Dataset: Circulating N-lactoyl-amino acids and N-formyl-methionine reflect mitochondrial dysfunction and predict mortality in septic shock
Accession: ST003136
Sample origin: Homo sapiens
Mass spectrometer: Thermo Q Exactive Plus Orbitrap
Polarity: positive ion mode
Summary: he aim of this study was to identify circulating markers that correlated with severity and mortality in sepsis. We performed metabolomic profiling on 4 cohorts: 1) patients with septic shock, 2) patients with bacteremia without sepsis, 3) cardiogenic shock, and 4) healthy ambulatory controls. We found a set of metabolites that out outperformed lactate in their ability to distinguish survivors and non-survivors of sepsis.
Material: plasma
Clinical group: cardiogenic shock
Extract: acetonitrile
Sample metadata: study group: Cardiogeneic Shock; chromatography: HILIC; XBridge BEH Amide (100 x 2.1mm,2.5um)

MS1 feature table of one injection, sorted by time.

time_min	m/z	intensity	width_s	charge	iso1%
3.84	256.820	6.6e4	15	-	-
3.84	343.005	6.5e4	14	-	-
3.84	112.896	5.7e4	14	-	-
3.84	335.124	5.5e4	11	-	-
3.86	257.226	7.9e5	6	1	20
3.86	144.066	4.0e5	7	-	-
3.86	70.199	3.6e5	4	-	-
3.86	727.835	3.5e5	6	-	-
3.86	498.107	3.5e5	7	1	27
3.86	82.945	2.6e5	17	-	-
3.86	360.069	2.5e5	5	-	-
3.86	302.196	2.1e5	17	1	19
3.86	337.142	2.1e5	13	-	-
3.86	614.776	2.0e5	6	-	-
3.86	470.191	1.5e5	5	-	-
3.86	484.244	1.5e5	7	-	-
3.86	535.287	1.4e5	5	-	-
3.86	203.081	1.2e5	12	-	-
3.86	355.113	1.1e5	5	-	-
3.86	74.757	9.7e4	6	-	-
3.86	338.086	8.7e4	5	-	-
3.86	198.862	8.3e4	16	-	-
3.86	360.967	7.8e4	5	-	-
3.86	269.138	7.7e4	7	-	-
3.86	98.919	7.2e4	15	-	-
3.86	138.906	6.1e4	15	-	-
3.86	328.211	6.0e4	18	-	-
3.86	254.824	5.5e4	16	-	-
3.86	279.159	5.5e4	29	-	-
3.86	82.053	5.4e4	52	-	-
3.86	258.818	5.0e4	10	-	-
3.88	497.239	8.9e5	6	1	27
3.88	366.170	8.8e5	5	1	22
3.88	124.087	8.7e5	34	1	6
3.88	206.117	2.9e5	7	-	-
3.88	98.071	2.6e5	13	-	-
3.88	193.101	2.5e5	5	-	-
3.88	206.150	2.3e5	5	-	-
3.88	178.078	2.3e5	5	-	-
3.88	298.114	2.2e5	7	-	-
3.88	167.085	2.1e5	5	-	-
3.88	636.758	2.0e5	7	-	-
3.88	96.922	1.9e5	16	-	-
3.88	134.060	1.8e5	12	-	-
3.88	269.088	1.6e5	7	-	-
3.88	165.070	1.4e5	6	-	-
3.88	348.159	1.4e5	5	-	-
3.88	245.096	1.3e5	6	-	-
3.88	271.075	8.7e4	5	-	-
3.88	317.056	8.6e4	20	-	-
3.88	505.255	8.3e4	5	-	-
3.88	101.023	8.0e4	6	-	-
3.88	196.865	7.9e4	15	-	-
3.88	321.042	5.8e4	5	-	-
3.88	445.160	5.4e4	16	-	-
3.88	659.835	5.1e4	5	-	-
3.88	364.142	4.8e4	12	-	-
3.88	598.265	4.5e4	10	-	-
3.88	154.086	4.5e4	37	-	-
3.88	222.076	4.0e4	7	-	-
3.88	206.067	3.9e4	20	-	-
3.88	87.092	3.9e4	9	-	-
3.88	327.008	3.8e4	14	-	-
3.88	244.850	3.6e4	10	-	-
3.88	247.167	3.5e4	10	-	-
3.90	431.181	6.4e5	6	1	28
3.90	162.076	5.3e5	6	-	-
3.90	173.128	4.7e5	11	1	10
3.90	428.144	3.2e5	5	1	26
3.90	482.228	2.7e5	5	1	18
3.90	220.129	1.7e5	5	-	-
3.90	429.238	1.2e5	6	-	-
3.90	505.906	9.6e4	7	-	-
3.90	486.103	8.2e4	5	-	-
3.90	450.126	6.5e4	6	-	-
3.90	272.113	6.3e4	6	-	-
3.90	274.165	6.1e4	6	-	-
3.90	483.284	5.6e4	5	-	-
3.90	664.333	5.4e4	9	-	-
3.90	250.119	5.3e4	7	-	-
3.90	540.281	5.2e4	5	-	-
3.90	508.084	5.1e4	6	-	-
3.90	291.069	5.0e4	7	-	-
3.90	319.129	4.1e4	5	-	-
3.90	140.903	3.8e4	15	-	-
3.92	212.082	7.9e5	6	1	12
3.92	263.103	7.2e5	6	1	14
3.92	186.112	5.0e5	12	1	10
3.92	168.065	1.4e5	6	-	-
3.92	237.087	1.2e5	6	-	-
3.92	189.087	1.1e5	10	-	-
3.92	362.080	1.1e5	6	-	-
3.92	376.269	1.1e5	7	-	-
3.92	85.040	9.9e4	63	-	-
3.92	430.316	9.5e4	5	-	-
3.92	134.027	8.8e4	6	-	-
3.92	88.022	5.9e4	10	-	-
3.92	345.002	5.4e4	14	-	-
3.92	246.847	4.0e4	9	-	-
3.92	228.232	3.5e4	14	-	-
3.94	287.100	3.3e5	18	1	14
3.94	285.084	1.9e5	6	-	-
3.94	155.045	1.5e5	19	-	-
3.94	281.113	1.1e5	5	-	-
3.94	128.933	1.1e5	23	-	-
3.94	224.074	1.0e5	8	-	-
3.94	172.072	9.8e4	6	-	-
3.94	323.160	9.5e4	8	-	-
3.94	326.196	9.3e4	7	-	-
3.94	219.084	7.8e4	5	-	-
3.94	444.222	7.7e4	6	-	-
3.94	300.180	6.5e4	8	-	-
3.94	313.100	6.5e4	8	-	-
3.94	246.098	4.3e4	7	-	-
3.94	168.077	4.3e4	23	-	-
3.94	238.071	4.1e4	5	-	-
3.94	129.102	4.0e4	12	-	-
3.94	186.891	3.9e4	11	-	-
3.96	189.073	5.6e5	5	-	-
3.96	379.107	5.4e5	6	1	18
3.96	100.076	2.9e5	9	-	-
3.96	75.055	1.6e5	46	-	-
3.96	174.112	1.3e5	8	-	-
3.96	208.118	9.7e4	8	-	-
3.96	158.027	9.1e4	6	-	-
3.96	275.106	8.6e4	8	-	-
3.96	214.138	5.8e4	6	-	-
3.96	174.998	5.4e4	9	-	-
3.96	297.088	5.0e4	5	-	-
3.98	183.069	1.9e5	10	-	-
3.98	136.048	9.6e4	8	-	-
3.98	509.063	9.4e4	9	-	-
3.98	162.022	7.7e4	11	-	-
3.98	244.079	6.2e4	12	-	-
3.98	195.087	5.7e4	9	-	-
4.00	160.133	3.1e5	7	-	-
4.00	176.037	1.3e5	7	-	-
4.00	205.051	7.1e4	6	-	-
4.00	132.102	6.1e4	11	-	-
4.00	199.001	4.1e4	9	-	-
4.02	522.154	6.0e5	6	1	29
4.02	270.170	2.9e5	9	1	15
4.02	104.992	1.5e5	15	-	-
4.02	307.019	1.3e5	5	-	-
4.02	73.076	9.8e4	15	-	-
4.02	554.143	5.2e4	5	-	-
4.02	533.090	5.0e4	5	-	-
4.04	244.154	9.1e5	7	1	12
4.04	157.076	7.2e5	6	1	9
4.04	205.105	4.3e5	6	-	-
4.04	188.060	3.6e5	5	-	-
4.04	265.035	2.3e5	7	-	-
4.04	189.067	2.2e5	5	-	-
4.04	588.270	2.1e5	5	1	34
4.04	701.203	1.8e5	6	1	33
4.04	589.301	1.7e5	10	1	40
4.04	346.155	1.4e5	5	-	-
4.04	390.121	1.3e5	5	-	-
4.04	115.054	1.3e5	5	-	-
4.04	355.004	1.1e5	7	-	-
4.04	549.054	1.0e5	7	-	-
4.04	467.152	8.3e4	5	-	-
4.04	190.098	6.5e4	5	-	-
4.04	492.143	5.9e4	5	-	-
4.04	469.208	5.2e4	6	-	-
4.04	346.222	5.0e4	6	-	-
4.04	551.051	4.9e4	4	-	-
4.06	143.073	3.3e5	5	-	-
4.06	219.076	2.9e5	6	-	-
4.06	218.092	2.5e5	7	-	-
4.06	221.092	2.1e5	6	-	-
4.06	201.065	1.8e5	6	-	-
4.06	176.128	1.8e5	12	-	-
4.06	679.221	1.2e5	5	-	-
4.06	462.197	1.0e5	5	-	-
4.06	338.149	1.0e5	5	-	-
4.06	571.035	6.1e4	5	-	-
4.06	264.123	6.0e4	6	-	-
4.06	113.071	5.6e4	71	-	-
4.08	91.054	7.8e5	4	1	13
4.08	206.095	7.4e5	6	-	-
4.08	607.312	5.3e5	13	1	42
4.08	170.060	5.2e5	7	-	-
4.08	431.168	3.8e5	6	1	22
4.08	353.170	3.8e5	7	1	13
4.08	117.057	3.3e5	7	-	-
4.08	475.132	3.1e5	8	1	31
4.08	160.076	2.3e5	7	-	-
4.08	142.065	2.3e5	7	-	-
4.08	560.306	1.9e5	6	-	-
4.08	307.144	1.7e5	6	-	-
4.08	285.144	1.3e5	5	-	-
4.08	305.186	1.3e5	16	-	-
4.08	605.296	1.2e5	8	-	-
4.08	314.149	1.1e5	12	-	-
4.08	285.123	9.5e4	15	-	-
4.08	228.076	9.4e4	8	-	-
4.08	427.207	7.7e4	4	-	-
4.08	176.068	7.5e4	5	-	-
4.08	301.154	6.4e4	5	-	-
